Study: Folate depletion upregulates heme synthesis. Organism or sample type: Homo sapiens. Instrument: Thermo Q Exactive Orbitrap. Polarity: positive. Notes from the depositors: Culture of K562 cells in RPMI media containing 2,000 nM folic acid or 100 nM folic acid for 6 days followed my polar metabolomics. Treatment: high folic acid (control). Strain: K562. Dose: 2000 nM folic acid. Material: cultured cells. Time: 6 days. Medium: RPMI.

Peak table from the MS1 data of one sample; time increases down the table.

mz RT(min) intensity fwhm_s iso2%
394.098 7.55 1.7e5 22 -
244.166 7.55 1.6e5 15 -
301.053 7.55 1.4e5 19 -
789.619 7.55 1.3e5 32 -
328.124 7.55 1.2e5 15 -
206.066 7.55 9.9e4 26 -
195.123 7.55 9.7e4 11 -
242.077 7.55 9.5e4 11 -
171.077 7.59 1.5e6 19 -
242.030 7.59 1.3e6 17 -
157.061 7.59 1.2e6 17 -
343.234 7.59 8.6e5 19 -
374.070 7.59 4.7e5 19 -
153.066 7.59 2.8e5 9 -
246.061 7.59 1.4e5 24 -
355.106 7.59 1.2e5 24 -
159.117 7.59 1.0e5 15 -
139.050 7.62 2.7e5 19 -
296.098 7.62 2.2e5 19 -
331.002 7.62 1.7e5 93 -
330.093 7.62 1.6e5 22 -
301.103 7.62 1.2e5 19 -
322.077 7.62 1.0e5 19 -
271.045 7.66 6.4e5 15 -
153.066 7.66 3.7e5 9 -
257.077 7.66 3.1e5 15 -
113.071 7.66 3.0e5 9 -
213.040 7.66 2.8e5 15 -
215.067 7.66 2.1e5 19 -
243.061 7.66 1.8e5 15 -
236.077 7.66 1.7e5 17 -
315.119 7.66 1.6e5 13 -
129.066 7.66 1.3e5 22 -
172.080 7.66 1.3e5 17 -
663.454 7.66 1.2e5 20 -
158.064 7.66 1.0e5 11 -
146.081 7.66 1.0e5 24 -
168.077 7.66 1.0e5 13 -
374.108 7.66 9.9e4 15 -
878.318 7.66 9.6e4 11 -
252.071 7.70 8.5e5 13 -
235.129 7.70 6.5e5 13 -
260.077 7.70 4.7e5 35 -
229.082 7.70 4.5e5 35 -
273.001 7.70 4.3e5 11 -
235.045 7.70 3.4e5 15 -
417.210 7.70 2.8e5 13 -
317.098 7.70 2.8e5 20 -
349.070 7.70 2.3e5 20 -
143.082 7.70 2.1e5 32 -
329.098 7.70 2.0e5 17 -
227.103 7.70 1.9e5 17 -
230.114 7.70 1.8e5 20 -
338.342 7.70 1.8e5 52 -
344.061 7.70 1.7e5 28 -
393.093 7.70 1.7e5 19 -
148.097 7.70 1.5e5 15 -
316.103 7.70 1.5e5 17 -
155.034 7.70 1.4e5 15 -
217.035 7.70 1.4e5 13 -
226.119 7.70 1.4e5 24 -
239.077 7.70 1.3e5 17 -
174.040 7.70 1.3e5 30 -
188.056 7.70 1.3e5 17 -
266.087 7.70 1.3e5 15 -
281.063 7.70 1.2e5 13 -
323.051 7.70 1.2e5 13 -
199.035 7.70 1.1e5 15 -
422.159 7.70 1.1e5 13 -
285.072 7.70 1.1e5 20 -
234.185 7.70 1.1e5 35 -
222.038 7.70 1.0e5 11 -
245.113 7.70 1.0e5 24 -
344.193 7.70 9.6e4 17 -
333.129 7.70 9.5e4 19 -
189.179 7.70 9.4e4 35 -
202.071 7.73 1.2e6 17 -
274.104 7.73 4.5e5 15 -
177.087 7.73 2.9e5 17 -
339.264 7.73 2.5e5 43 -
284.197 7.73 2.4e5 26 -
280.103 7.73 2.3e5 15 -
233.063 7.73 2.1e5 11 -
144.029 7.73 2.0e5 17 -
154.050 7.73 1.6e5 15 -
878.652 7.73 1.6e5 11 -
166.050 7.73 1.5e5 37 -
224.060 7.73 1.5e5 20 -
279.071 7.73 1.5e5 33 -
277.180 7.73 1.2e5 46 -
117.070 7.73 1.1e5 43 -
164.034 7.73 1.1e5 11 -
148.061 7.77 3.3e5 22 -
123.041 7.77 2.1e5 80 -
302.136 7.77 2.1e5 15 -
131.118 7.77 1.0e5 9 -
244.082 7.81 6.5e5 43 -
405.570 7.81 5.9e5 13 -
266.070 7.81 1.5e5 15 -
449.040 7.81 1.5e5 22 -
270.109 7.81 1.5e5 17 -
262.056 7.81 1.3e5 22 -
284.088 7.81 1.0e5 20 -
146.981 7.81 1.0e5 28 -
261.145 7.81 1.0e5 17 -
203.184 7.81 9.9e4 24 -
810.134 7.84 1.2e6 15 9
236.014 7.84 7.7e5 26 -
371.113 7.84 2.7e5 13 -
226.035 7.84 2.6e5 15 -
100.039 7.84 1.2e5 45 -
251.988 7.84 1.0e5 22 -
350.101 7.84 1.0e5 9 -
126.991 7.84 9.9e4 9 -
110.024 7.84 9.7e4 13 -
212.056 7.88 8.8e5 17 -
90.032 7.88 6.0e5 11 -
111.017 7.88 5.5e5 15 -
204.098 7.88 3.6e5 15 -
136.062 7.88 2.2e5 22 -
205.082 7.88 2.0e5 17 -
112.112 7.88 1.7e5 35 -
97.991 7.88 1.7e5 39 -
222.085 7.88 1.4e5 17 -
251.000 7.88 1.2e5 41 -
88.076 7.88 1.1e5 52 -
134.093 7.88 1.1e5 11 -
166.108 7.88 9.4e4 48 -
337.103 7.91 1.1e6 20 -
277.103 7.91 6.1e5 15 -
365.083 7.91 2.9e5 15 -
168.066 7.91 2.5e5 22 -
89.057 7.91 2.1e5 11 -
89.013 7.91 2.0e5 9 -
82.014 7.91 1.2e5 37 -
161.038 7.91 1.0e5 9 -
305.077 7.91 9.9e4 13 -
242.114 7.91 9.7e4 35 -
141.114 7.91 9.7e4 11 -
198.089 7.95 8.6e5 13 -
89.037 7.95 5.0e5 13 -
89.031 7.95 1.7e5 9 -
261.084 7.95 1.4e5 11 -
249.108 7.99 1.0e6 13 -
213.124 7.99 8.7e5 22 -
89.038 7.99 3.1e5 7 -
141.030 7.99 2.5e5 17 -
221.113 7.99 2.4e5 15 -
262.105 7.99 1.7e5 15 -
197.053 7.99 1.4e5 13 -
274.187 7.99 1.1e5 13 -
402.067 7.99 1.1e5 15 -
257.113 7.99 9.3e4 9 -
155.045 8.02 1.5e6 24 -
147.023 8.02 9.2e5 17 -
244.129 8.02 7.6e5 15 -
230.186 8.02 7.1e5 22 -
195.038 8.02 5.7e5 15 -
215.223 8.02 4.4e5 24 -
304.066 8.02 3.6e5 15 -
218.114 8.02 2.6e5 13 -
396.052 8.02 1.4e5 15 -
109.101 8.02 1.3e5 41 -
199.024 8.06 1.6e6 15 -
276.108 8.06 2.5e5 13 -
240.050 8.06 2.4e5 17 -
167.053 8.06 2.3e5 9 -
204.009 8.06 2.2e5 9 -
185.008 8.06 2.0e5 11 -
232.045 8.06 1.8e5 13 -
166.998 8.06 1.5e5 13 -
433.331 8.06 1.3e5 15 -
189.124 8.06 1.0e5 15 -
217.034 8.06 9.5e4 13 -
231.050 8.10 7.1e5 15 -
234.061 8.10 5.6e5 15 -
194.049 8.10 5.3e5 11 -
335.081 8.10 1.7e5 15 -
155.127 8.10 1.4e5 11 -
169.134 8.10 9.5e4 28 -
75.026 8.13 3.6e5 13 -
663.454 8.13 1.1e5 13 -
110.071 8.13 1.0e5 39 -
232.082 8.17 1.2e6 22 -
279.119 8.17 8.5e5 15 -
248.077 8.17 7.2e5 19 -
402.094 8.17 7.1e5 9 -
171.064 8.17 6.5e5 13 -
174.063 8.17 5.6e5 15 -
186.076 8.17 4.9e5 13 -
74.024 8.17 4.6e5 17 -
224.113 8.17 4.1e5 13 -
376.086 8.17 3.9e5 22 -
121.040 8.17 3.6e5 13 -
166.061 8.17 2.9e5 15 -
123.055 8.17 2.9e5 19 -
226.180 8.17 1.7e5 54 -
397.146 8.17 1.7e5 15 -
746.606 8.17 1.6e5 17 -
409.088 8.17 1.5e5 13 -
789.620 8.17 1.4e5 13 -
762.592 8.17 1.3e5 9 -
148.043 8.17 1.3e5 13 -
77.027 8.17 1.2e5 9 -
173.067 8.17 1.0e5 11 -
224.055 8.17 9.6e4 11 -
344.091 8.20 1.5e6 13 -
227.103 8.20 8.0e5 17 -
380.112 8.20 7.7e5 13 -
236.150 8.20 7.3e5 15 -
359.102 8.20 5.1e5 9 -
247.079 8.20 4.8e5 13 -
304.103 8.20 4.6e5 13 -
299.040 8.20 3.4e5 24 -
271.056 8.20 3.3e5 11 -
140.071 8.20 2.0e5 9 -
231.145 8.20 1.9e5 9 -
322.113 8.20 1.6e5 9 -
220.101 8.20 1.4e5 28 -
314.087 8.20 1.3e5 9 -
330.081 8.20 1.3e5 9 -
160.061 8.24 1.3e6 13 -
403.128 8.24 1.0e6 17 -
354.103 8.24 9.5e5 13 -
168.077 8.24 8.5e5 15 -
303.119 8.24 6.4e5 17 -
173.021 8.24 5.7e5 11 -
158.056 8.24 5.4e5 17 -
88.039 8.24 4.3e5 13 -
329.062 8.24 4.2e5 11 -
301.067 8.24 4.1e5 24 -
296.098 8.24 3.3e5 13 -
185.127 8.24 3.2e5 17 -
348.056 8.24 3.0e5 13 -
98.984 8.24 3.0e5 13 -
328.066 8.24 2.7e5 15 -
361.208 8.24 2.1e5 15 -
295.051 8.27 1.7e6 13 14
231.098 8.27 1.6e6 28 -
203.103 8.27 1.6e6 13 -
226.071 8.27 1.5e6 9 -
297.027 8.27 1.4e6 9 -
166.071 8.27 1.4e6 11 -
217.082 8.27 1.3e6 9 -
173.056 8.27 1.2e6 9 -
206.102 8.27 1.2e6 9 -
189.087 8.27 1.2e6 9 -
157.061 8.27 1.0e6 9 -
447.066 8.27 9.8e5 13 -
234.077 8.27 9.7e5 24 -
181.009 8.27 9.6e5 13 -
171.077 8.27 9.4e5 9 -
315.082 8.27 9.3e5 11 -
128.034 8.27 9.3e5 9 -
299.087 8.27 8.9e5 11 -
337.020 8.27 8.5e5 11 -
158.045 8.27 7.8e5 9 -
187.072 8.27 7.7e5 9 -
148.061 8.27 7.5e5 21 -
287.087 8.27 7.3e5 32 -
297.040 8.27 7.2e5 9 -
216.087 8.27 6.9e5 9 -
194.085 8.27 6.9e5 127 -
147.077 8.27 6.5e5 19 -
344.061 8.27 6.1e5 15 -
259.093 8.27 5.9e5 30 -
156.029 8.27 5.9e5 9 -
346.077 8.27 5.9e5 6 -
127.050 8.27 5.4e5 19 -
242.066 8.27 5.3e5 9 -
333.093 8.27 5.2e5 13 -
199.072 8.27 5.1e5 11 -
188.056 8.27 5.1e5 6 -
274.103 8.27 5.0e5 13 -
194.118 8.27 4.9e5 28 -
223.027 8.27 4.8e5 6 -
150.076 8.27 4.7e5 19 -
245.113 8.27 4.7e5 21 -
215.067 8.27 4.7e5 26 -
291.119 8.27 4.6e5 13 -
101.107 8.27 4.4e5 9 -
154.098 8.27 4.4e5 9 -
345.094 8.27 4.4e5 15 -
251.022 8.27 4.3e5 6 -
243.098 8.27 4.2e5 9 -
286.103 8.27 4.1e5 6 -
141.066 8.27 4.0e5 9 -
336.093 8.27 3.9e5 11 -
317.098 8.27 3.9e5 11 -
273.108 8.27 3.9e5 11 -
235.030 8.27 3.8e5 11 -
205.082 8.27 3.7e5 9 -
183.077 8.27 3.7e5 32 -
184.061 8.27 3.7e5 9 -
222.097 8.27 3.6e5 11 -
255.098 8.27 3.5e5 21 -
269.077 8.27 3.5e5 32 -
329.098 8.27 3.5e5 9 -
125.071 8.27 3.3e5 58 -
315.038 8.27 3.3e5 11 -
289.103 8.27 3.3e5 15 -
139.050 8.27 3.2e5 17 -
201.051 8.27 3.2e5 11 -
276.072 8.27 3.1e5 15 -
290.087 8.27 3.0e5 24 -
287.124 8.27 3.0e5 17 -
272.077 8.27 2.8e5 13 -
177.087 8.27 2.7e5 13 -
250.092 8.27 2.7e5 26 -
291.082 8.27 2.7e5 30 -
174.076 8.27 2.6e5 24 -
285.072 8.27 2.6e5 26 -
228.098 8.27 2.6e5 17 -
341.098 8.27 2.6e5 13 -
306.082 8.27 2.5e5 26 -
211.071 8.27 2.5e5 11 -
270.061 8.27 2.5e5 30 -
251.008 8.27 2.5e5 11 -
431.089 8.27 2.4e5 11 -
302.087 8.27 2.3e5 17 -
301.103 8.27 2.3e5 13 -
221.113 8.27 2.3e5 13 -
352.056 8.27 2.3e5 15 -
278.087 8.27 2.2e5 28 -
307.114 8.27 2.2e5 11 -
174.992 8.27 2.1e5 21 -
326.050 8.27 2.1e5 9 -
256.082 8.27 2.1e5 65 -
455.048 8.27 1.9e5 9 -
125.035 8.27 1.9e5 9 -
321.093 8.27 1.8e5 11 -
272.125 8.27 1.8e5 13 -
343.077 8.27 1.7e5 17 -
196.061 8.27 1.7e5 13 -
302.098 8.27 1.7e5 15 -
263.087 8.27 1.6e5 15 -
326.098 8.27 1.6e5 11 -
252.108 8.27 1.6e5 13 -
331.114 8.27 1.6e5 15 -
288.083 8.27 1.6e5 11 -
284.088 8.27 1.6e5 9 -
302.053 8.31 8.0e5 19 -
254.070 8.31 7.9e5 15 -
215.019 8.31 7.7e5 30 -
269.027 8.31 5.9e5 17 -
305.098 8.31 5.4e5 21 -
143.045 8.31 4.5e5 15 -
243.061 8.31 4.2e5 24 -
154.071 8.31 3.7e5 11 -
360.056 8.31 3.6e5 24 -
272.088 8.31 3.0e5 21 -
330.130 8.31 2.8e5 17 -
377.082 8.31 2.6e5 17 -
235.093 8.31 2.5e5 21 -
288.071 8.31 2.3e5 28 -
90.055 8.31 2.1e5 15 -
205.068 8.35 7.3e5 15 -
264.108 8.35 7.2e5 21 -
319.023 8.35 7.1e5 17 -
424.102 8.35 4.3e5 13 -
415.135 8.35 3.9e5 9 -
401.120 8.35 3.7e5 15 -
201.016 8.35 2.9e5 13 -
318.027 8.35 2.2e5 9 -
325.031 8.38 5.2e5 21 -
259.113 8.38 2.5e5 9 -
138.030 8.38 2.2e5 9 -
574.095 8.38 2.0e5 9 -
237.051 8.38 1.8e5 13 -
324.035 8.38 1.4e5 9 -
243.011 8.42 1.6e6 11 -
353.059 8.42 1.2e6 11 -
284.077 8.42 9.9e5 15 -
234.097 8.42 6.0e5 19 -
236.113 8.42 4.6e5 11 -
241.046 8.42 1.8e5 15 -
100.039 8.42 1.4e5 19 -
277.103 8.45 1.1e6 13 -
322.107 8.45 7.5e5 13 -
491.145 8.45 7.2e5 11 -
350.102 8.45 6.8e5 9 -
314.086 8.45 5.3e5 17 -
326.125 8.45 5.2e5 9 -
256.093 8.45 4.3e5 21 -
192.087 8.45 4.2e5 17 -
194.066 8.45 3.8e5 21 -
263.057 8.45 3.8e5 11 -
256.045 8.45 3.3e5 41 -
235.062 8.45 3.3e5 21 -
263.000 8.45 3.1e5 13 -
247.140 8.45 3.1e5 15 -
264.071 8.45 2.9e5 30 -
241.082 8.45 2.7e5 21 -
313.067 8.45 2.7e5 24 -
261.058 8.45 2.7e5 21 -
194.103 8.45 2.6e5 36 -
262.092 8.45 2.5e5 19 -
788.617 8.45 2.4e5 15 -
301.056 8.45 2.3e5 9 -
390.044 8.45 2.2e5 9 -
